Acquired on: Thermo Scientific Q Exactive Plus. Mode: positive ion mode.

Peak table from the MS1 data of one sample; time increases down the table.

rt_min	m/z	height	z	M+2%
6.11	250.155	6.3e5	-	-
6.12	358.243	3.2e6	1	-
6.12	341.217	6.9e5	1	-
6.12	298.186	5.0e5	1	12
6.13	88.076	2.4e6	-	-
6.14	303.191	2.2e6	-	-
6.17	202.139	2.0e6	2	-
6.18	492.301	8.6e5	1	5
6.18	411.222	5.0e5	1	-
6.19	279.170	1.7e6	1	-
6.19	113.964	1.0e6	-	-
6.20	437.235	9.4e5	1	-
6.21	623.314	1.0e6	2	-
6.23	373.718	6.3e5	2	-
6.23	474.290	1.1e6	1	-
6.29	460.238	4.9e5	1	-
6.32	429.233	9.2e5	1	-
6.32	323.160	9.1e5	1	-
6.32	347.123	6.2e5	1	-
6.33	302.113	2.5e6	1	-
6.33	450.244	7.9e5	1	-
6.35	342.176	1.2e6	1	-
6.36	192.065	1.2e6	1	-
6.36	146.060	7.6e5	-	-
6.38	184.097	7.3e5	1	-
6.39	232.154	1.6e6	1	-
6.41	480.233	1.8e6	1	4
6.42	279.170	7.3e5	1	-
6.45	402.269	2.3e6	1	3
6.45	88.076	2.3e6	-	-
6.45	536.327	7.9e5	1	-
6.45	126.091	5.7e5	-	-
6.47	358.243	5.6e5	1	-
6.48	332.218	6.1e5	1	-
6.48	359.228	5.6e5	1	-
6.48	455.248	4.7e5	1	-
6.50	481.261	1.1e6	1	-
6.50	355.196	7.5e5	1	-
6.50	312.201	6.5e5	-	-
6.50	328.233	6.3e5	1	-
